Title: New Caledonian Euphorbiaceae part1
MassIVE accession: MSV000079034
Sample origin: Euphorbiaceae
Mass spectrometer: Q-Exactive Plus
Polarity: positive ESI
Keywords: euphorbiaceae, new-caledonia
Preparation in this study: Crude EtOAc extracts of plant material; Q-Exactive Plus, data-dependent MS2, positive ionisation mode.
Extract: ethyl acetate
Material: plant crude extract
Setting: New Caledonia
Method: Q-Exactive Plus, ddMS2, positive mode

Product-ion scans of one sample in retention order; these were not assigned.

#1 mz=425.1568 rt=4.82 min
strong (>30%): 216.0754
medium (5-30%): 64.0290 95.0858 201.0516 217.0792
weak (<5%): 64.0254 81.0702 93.0703 107.0856 109.1013 119.0855 121.1010 135.1163

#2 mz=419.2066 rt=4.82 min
strong (>30%): 167.0699 181.0857 195.1010 201.0908 216.1143
medium (5-30%): 95.0860 107.0855 119.0859 121.1013 123.0447 154.0625 155.0700 166.0623 168.0762 169.0858 173.0958 181.0498 183.0653 193.0857 197.0808 202.0943 207.1004 209.1168 221.1172 232.1093 233.1171 247.1331 274.1793

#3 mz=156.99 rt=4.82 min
strong (>30%): 115.9642 125.0026
medium (5-30%): 74.9381 92.9484 97.0079 106.9922 133.9745
weak (<5%): 78.9975 110.0714

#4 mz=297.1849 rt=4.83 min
strong (>30%): 111.0806 159.0803 185.0960 197.0960 199.1116 211.1116 213.1270 223.1115 279.1739 297.1847
medium (5-30%): 69.0704 95.0858 113.0963 147.0803 161.0959 173.0959 175.1114 187.1112 195.0792 200.1152 225.1266 236.1198 237.1270 239.1428 241.1223 253.1590 255.1377 269.1898

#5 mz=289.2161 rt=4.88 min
strong (>30%): 95.0858 107.0859 119.0858 121.1012 133.1012 135.0803 135.1162 145.1010 149.0956 159.1167 173.1322 187.1481 215.1790 229.1947 243.2106 253.1946 271.2047 289.2160
medium (5-30%): 69.0705 81.0704 109.1013 123.1169 157.1012 161.1325 171.1162 183.1167 201.1645 228.1868

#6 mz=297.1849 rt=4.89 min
strong (>30%): 69.0704 95.0859 111.0805 147.0804 159.0803 161.0958 173.0963 185.0962 197.0960 199.1114 211.1119 213.1271 223.1118 237.1267 279.1740 297.1846
medium (5-30%): 71.0859 81.0704 83.0860 107.0858 109.1014 225.1269 239.1414 241.1218 250.1346 253.1588 255.1378 282.0885

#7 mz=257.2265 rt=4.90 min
strong (>30%): 95.0859 175.1481 201.1638 257.2262
medium (5-30%): 67.0548 81.0704 93.0703 105.0700 107.0858 109.1014 119.0857 121.1013 123.1168 133.1011 135.1169 145.1011 147.1168 149.1324 159.1164 161.1323 163.1482 173.1326 187.1482
weak (<5%): 69.0703 97.1014 111.1171 131.0854 215.1795

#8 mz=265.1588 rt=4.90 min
strong (>30%): 223.1115 236.1193 265.1585
medium (5-30%): 63.9251 181.1008 195.0801 195.1168 197.0963 205.1015 208.0884 209.0960 209.1316 221.0956 222.1035 235.1116 237.1264 237.1638 247.1479 250.1350
weak (<5%): 81.0703 95.0857 169.1009 183.1171 208.1242 210.1029 223.1481 224.1160 251.1390

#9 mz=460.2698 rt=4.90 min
strong (>30%): 119.0856
medium (5-30%): 69.0341 95.0858 107.0859 120.0892 135.0804
weak (<5%): 81.0704 109.1014 129.0547 133.1011

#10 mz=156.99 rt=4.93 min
strong (>30%): 74.9380 115.9642
medium (5-30%): 92.9484 97.0079 106.9922 125.0025 133.9745
weak (<5%): 78.9975

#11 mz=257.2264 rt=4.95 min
strong (>30%): 95.0858 109.1013 161.1323 175.1479 201.1635 257.2260
medium (5-30%): 67.0547 69.0703 81.0703 93.0701 97.1014 105.0701 107.0856 119.0855 121.1013 123.1167 131.0854 133.1010 135.1166 145.1012 147.1165 149.1325 159.1173 163.1479 173.1324 187.1479 199.1472
weak (<5%): 83.0856

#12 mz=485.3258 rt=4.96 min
strong (>30%): 485.3258
medium (5-30%): 95.0859 173.1327 187.1484 421.3113 467.3162 468.3197
weak (<5%): 81.0702 105.0704 107.0857 109.1010 121.1013 123.1176 133.1014 145.1015 147.1172 159.1170 161.1316 171.1178 175.1479 189.1642 199.1494 203.1440 213.1276 213.1648 221.1540 403.2960 439.3239

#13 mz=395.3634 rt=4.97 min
strong (>30%): 98.0967 197.2010 377.3523 395.3629
medium (5-30%): 180.1743 182.1538 198.2041 311.1169
weak (<5%): 81.0703 163.1480 198.1848 378.3555

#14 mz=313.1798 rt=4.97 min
strong (>30%): 197.0960 213.1273 267.1741
medium (5-30%): 95.0859 171.0803 173.0960 185.0961 189.0910 198.1016 199.1115 201.1272 211.1116 217.0859 225.1273 268.1776
weak (<5%): 147.0802 161.0959 187.1115 214.1306 313.1794

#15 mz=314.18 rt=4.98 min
strong (>30%): 173.0961 197.0961 213.1274 267.1743 268.1777
medium (5-30%): 95.0859 147.0803 161.0959 171.0804 174.0996 185.0961 189.0910 198.1001 199.1118 201.1273 211.1117 212.1153 214.1308 217.0859 225.1273
weak (<5%): 85.0654 159.0807 172.0837 185.1317 186.0992 187.1118 202.1305 218.0894

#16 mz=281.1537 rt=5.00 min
strong (>30%): 119.0856 220.1247 225.1636 235.1481 238.1350 248.1196 252.1143 253.1586 263.1431 266.1300 281.1534
medium (5-30%): 69.0341 137.0595 143.0856 145.1012 169.1008 183.1168 197.1324 207.1172 209.1325 211.1481 221.1312 224.1195 225.1283 239.1426 251.1066 253.1222 254.1614

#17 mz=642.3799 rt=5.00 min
strong (>30%): 267.1743 313.1797
medium (5-30%): 197.0959 213.1276 217.0853 268.1775 285.1852
weak (<5%): 314.1824

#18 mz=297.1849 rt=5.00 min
strong (>30%): 69.0705 95.0859 111.0808 147.0804 173.0961 185.0963 197.0963 199.1118 211.1118 213.1276 223.1120 225.1276 237.1273 253.1589 279.1742 297.1853
medium (5-30%): 81.0704 83.0860 109.1014 149.0963 161.0960 163.1117 187.1121 189.0909 236.1197 239.1431 250.1352 264.1511

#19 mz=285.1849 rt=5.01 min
strong (>30%): 173.0962 185.0961 197.0962 198.1037 213.1275 267.1744
medium (5-30%): 63.9065 81.0705 85.0654 95.0861 107.0859 133.1009 145.1016 147.0802 157.1015 159.0808 171.0806 185.1321 187.1118 189.0912 195.1167 197.1327 199.1115 201.1273 211.1118 214.1311 225.1270 285.1851

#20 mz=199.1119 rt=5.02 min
strong (>30%): 184.0884 199.1118
medium (5-30%): 143.0856 155.0855 156.0934 157.1014 171.0807 171.1169 181.1011 185.0919
weak (<5%): 74.0970 128.9511 158.0729 166.0777 169.0645 183.0801

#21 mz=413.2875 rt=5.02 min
strong (>30%): 413.2876
medium (5-30%): 328.0602 390.1335 404.1129
weak (<5%): 133.1013 273.0427 274.0498 288.0294 298.0868 314.0457 314.0819 316.0967 329.0633 330.0766 340.0603 357.0993 372.1227 405.1161

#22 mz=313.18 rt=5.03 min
strong (>30%): 173.0961 197.0962 199.1117 213.1275 241.1588 267.1743
medium (5-30%): 95.0860 147.0805 171.0806 185.0961 187.1120 189.0907 198.1024 201.1275 211.1118 214.1346 217.0858 225.1275 227.1069 227.1437 268.1781 313.1803
weak (<5%): 159.0805 161.0961 212.1187 239.1432 268.2639 285.1861

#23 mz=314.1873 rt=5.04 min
strong (>30%): 199.1118 241.1588
medium (5-30%): 147.0805 173.0960 185.0962 197.0963 198.1010 213.1275 214.1347 227.1069 227.1428 242.1630 267.1743 268.1777
weak (<5%): 95.0860 160.0881 171.0801 186.1030 187.1119 200.1162 201.1275 211.1120 212.1193 215.1431 225.1276 253.1586 281.1536 314.1867

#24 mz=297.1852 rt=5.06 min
strong (>30%): 69.0704 95.0858 147.0802 173.0962 185.0961 197.1327 199.1116 211.1115 213.1271 251.1793 279.1740 297.1845
medium (5-30%): 109.1015 111.0806 149.0959 157.1010 161.0958 163.1117 187.1115 189.0909 197.0960 223.1116 225.1268 237.1266 239.1432 250.1349 253.1594 264.1511

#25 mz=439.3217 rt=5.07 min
strong (>30%): 81.0706 85.0653 93.0701 95.0859 105.0703 107.0860 109.1015 119.0854 121.1016 123.1169 133.1013 135.1168 145.1011 147.1164 149.1324 159.1169 161.1326 163.1476 171.1165 173.1325 185.1325 187.1485 189.1634 191.1795 203.1432
medium (5-30%): 137.1324 189.1276 203.1793

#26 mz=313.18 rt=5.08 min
strong (>30%): 197.0959 199.1116 213.1272 241.1585 267.1742
medium (5-30%): 69.0704 95.0860 147.0802 159.0803 171.0801 173.0959 185.0961 187.1114 198.1022 201.1272 211.1107 214.1332 217.0859 218.8689 225.1270 227.1066 227.1436 268.1772 268.2635 313.1788
weak (<5%): 81.0702 145.0644 253.1576

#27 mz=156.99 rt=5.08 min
strong (>30%): 74.9381 115.9642
medium (5-30%): 92.9484 97.0079 106.9922 125.0026 133.9746
weak (<5%): 78.9975

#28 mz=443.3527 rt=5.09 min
strong (>30%): 81.0703 95.0859 107.0857 109.1014 119.0858 121.1014 123.1166 135.1167 137.1322 147.1170 149.1320 163.1482 175.1481 189.1637 191.1794 203.1793
medium (5-30%): 69.0704 93.0702 97.1014 105.0700 133.1012 145.1011 159.1167 161.1322 173.1325 187.1479 201.1640 217.1945

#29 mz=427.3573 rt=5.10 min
strong (>30%): 81.0704 95.0859 109.1014 123.1169 135.1167 137.1325
medium (5-30%): 63.9596 67.0548 69.0706 83.0859 93.0702 107.0858 119.0856 121.0649 121.1013 133.1012 145.1013 147.1168 149.1323 159.1170 161.1321 163.1485 171.1172 173.1325 175.1484 187.1479 189.1634 201.1638

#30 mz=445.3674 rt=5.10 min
strong (>30%): 81.0704 93.0701 95.0859 107.0858 109.1015 119.0856 121.1013 133.1010 135.1167 145.1013 147.1166 149.1322 161.1323 163.1481 175.1478 187.1479 189.1638 191.1793 201.1642
medium (5-30%): 71.0496 83.0858 105.0701 123.1168 137.1325 159.1162 173.1327 203.1794 205.1594

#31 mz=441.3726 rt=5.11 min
strong (>30%): 81.0703 95.0859 109.1013 121.0649 137.1324 187.1477
medium (5-30%): 69.0704 83.0860 93.0702 105.0703 107.0858 119.0857 121.1013 123.1169 133.1013 135.0804 135.1165 145.1010 147.1168 149.1327 159.1172 161.1326 163.1480 173.1326 175.1472 185.1317 201.1631 225.0917

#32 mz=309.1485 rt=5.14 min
strong (>30%): 251.1062 266.1296 267.1374
medium (5-30%): 69.0341 211.1115 225.1249 234.1036 239.1421 248.1196 249.1268 252.1131 263.1429 265.1218 267.1088 268.1422 281.1522 294.1245
weak (<5%): 69.0705 81.0705 95.0861 114.0911 119.0854 147.1152 197.0956 198.1046 235.1468 276.1131 282.0587

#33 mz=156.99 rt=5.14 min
strong (>30%): 115.9642
medium (5-30%): 74.9381 92.9485 97.0079 106.9922 125.0026 133.9746

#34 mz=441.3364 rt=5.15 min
strong (>30%): 81.0703 95.0858 109.1013 123.1169 137.1324
medium (5-30%): 57.0706 67.0548 69.0704 83.0860 85.0652 97.1014 107.0857 119.0856 121.1012 133.1011 135.1168 147.1167 149.1323 159.1167 173.1322 177.1270 185.1323 187.1479 199.1479 201.1271 215.1429 223.1323 227.1788

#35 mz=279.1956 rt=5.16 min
strong (>30%): 81.0704 95.0859 97.1016 107.0858 109.1014 121.1014 135.1168 137.0961 149.1325 177.1272 191.1795 219.1742
medium (5-30%): 55.0550 67.0549 69.0705 83.0859 93.0703 109.0651 119.0858 123.0805 123.1171 139.1118 145.1014 149.0234 159.1166 163.1116 177.1634 201.1638

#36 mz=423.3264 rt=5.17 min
strong (>30%): 81.0704 95.0860 105.0702 107.0859 109.1015 119.0857 121.1014 123.1170 133.1013 135.1169 145.1012 147.1168 149.1325 159.1168 161.1326 173.1326 175.1480 187.1482 189.1639 191.1794 213.1639 377.3205 423.3262
medium (5-30%): 69.0705 131.0857 137.1325 185.1327 203.1795

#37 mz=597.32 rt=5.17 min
strong (>30%): 497.2194 513.2510 531.2623
medium (5-30%): 311.0789 323.0793 478.2489 479.2525 498.2273 514.2541 515.2239 532.2664 533.2771
weak (<5%): 116.9722

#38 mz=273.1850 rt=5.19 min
strong (>30%): 105.0703 131.0857 145.1013 159.1169 173.1326 185.1326 201.1639
medium (5-30%): 81.0704 93.0703 95.0860 107.0858 109.1015 111.0809 119.0859 121.1015 133.1013 139.0752 143.0858 157.1013 171.1168 187.1485 213.1638 227.1443 227.1792 229.1587 231.1752 255.1741 273.1860

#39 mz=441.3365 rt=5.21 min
strong (>30%): 81.0704 95.0859 109.1014 123.1169 137.1325
medium (5-30%): 57.0704 64.0563 64.0601 67.0549 69.0705 83.0861 85.0654 107.0860 121.1015 133.1014 135.1171 145.1014 147.1171 149.1329 159.1169 171.1171 173.1329 185.1319 187.1480 199.1480 201.1277 215.1431 223.1331

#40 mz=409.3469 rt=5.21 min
strong (>30%): 69.0704 81.0704 93.0703 95.0859 107.0858 109.1015 119.0859 121.1014 123.1169 131.0856 133.1012 135.1169 137.1325 145.1012 147.1168 149.1323 159.1168 161.1323 163.1480 173.1324 185.1326 187.1482 189.1637 201.1637
medium (5-30%): 83.0859 105.0701 171.1164 409.3460

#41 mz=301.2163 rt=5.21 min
strong (>30%): 137.0961 151.1116
medium (5-30%): 63.9736 69.0705 93.0702 95.0859 105.0703 107.0858 109.1014 119.0857 121.1013 131.0857 133.1013 135.1168 145.1011 149.0959 163.1117 185.1317 189.1272 191.1429 199.1479 203.1427 217.1581 301.2159
weak (<5%): 147.1166 159.1164 171.1172 259.2053

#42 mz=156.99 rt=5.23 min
strong (>30%): 74.9380 115.9642
medium (5-30%): 92.9484 97.0079 106.9921 125.0025 133.9745
weak (<5%): 78.9975

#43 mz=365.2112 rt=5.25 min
strong (>30%): 107.0494 121.0648 189.0909 283.1327 309.1483
medium (5-30%): 69.0705 81.0704 91.0545 93.0701 107.0856 109.1016 133.0649 135.0438 135.1170 213.0909 241.0854 243.1009 267.1024 281.1168
weak (<5%): 95.0858 123.0446 149.0598 149.0965 175.0758 203.1061 231.1371 253.0867 284.1372

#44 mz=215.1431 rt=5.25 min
strong (>30%): 131.0855 145.1011 159.1167 187.1481 197.1324 215.1430
medium (5-30%): 81.0703 93.0702 95.0858 105.0701 107.0858 117.0703 119.0856 121.0648 123.0807 133.1010 143.0857 155.0854 156.0933 157.1010 159.0804 161.1323 169.1011 171.1162 173.0961 173.1325 182.1088 187.1118

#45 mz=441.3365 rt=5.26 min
strong (>30%): 81.0703 95.0859 109.1014 123.1169 137.1324
medium (5-30%): 57.0706 69.0704 83.0860 85.0654 93.0705 107.0857 119.0857 121.1011 133.1009 135.1167 145.1012 147.1170 149.1325 159.1164 161.1319 173.1324 177.1272 185.1327 187.1479 199.1481 201.1266 215.1432 227.1790

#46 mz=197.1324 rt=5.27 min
strong (>30%): 155.0854 169.1011 182.1090 197.1324
medium (5-30%): 105.0700 154.0646 156.0933 163.0696
weak (<5%): 55.0549 67.0547 69.0703 81.0702 95.0857 119.0854 133.0412 135.1169 141.0699 142.0466 143.0855 154.0768 157.1005 167.0854 168.0933 170.1045 179.1064 183.1121

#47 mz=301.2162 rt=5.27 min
strong (>30%): 137.0961 151.1117 163.1116
medium (5-30%): 63.9348 69.0705 81.0703 93.0701 95.0858 105.0699 107.0860 109.1014 119.0858 121.1014 123.1168 131.0859 133.1014 135.1167 145.1013 149.0961 157.1012 171.1168 173.1326 185.1323 191.1430 199.1473 255.2102 283.2057 301.2164

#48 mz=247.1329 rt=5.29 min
strong (>30%): 216.1145
medium (5-30%): 173.0961 201.0912 217.0865 217.1191 232.1093 247.1326
weak (<5%): 187.1118

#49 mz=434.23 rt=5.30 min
strong (>30%): 181.0859 216.1145
medium (5-30%): 63.9400 154.0626 166.0625 169.0859 173.0957 178.0987 182.0893 194.0935 195.0652 195.1016 197.0812 209.1171 210.1206 217.1183 232.1094 247.1331 265.1434
weak (<5%): 138.0675 170.0894 196.0687 196.1050 201.0906 233.1131 248.1362

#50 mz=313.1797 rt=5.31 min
strong (>30%): 197.0959 253.1585 281.1534
medium (5-30%): 69.0705 147.0806 173.0961 185.0959 198.1039 199.1117 211.1117 221.0961 225.1270 238.1352 239.1067 239.1421 248.1191 254.1618 263.1426 282.1565 313.1787
weak (<5%): 81.0704 95.0860 113.9637 118.9670 159.0807 183.0807 184.0879 225.0915

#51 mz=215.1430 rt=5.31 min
strong (>30%): 145.1010 187.1483 197.1327 201.0911 215.1430
medium (5-30%): 81.0704 93.0702 95.0859 105.0701 107.0858 117.0700 119.0856 123.0802 131.0855 133.1010 143.0856 155.0852 157.1015 159.0804 159.1168 161.1324 169.1013 171.1163 173.0964 173.1318 182.1087 187.1120 188.1508
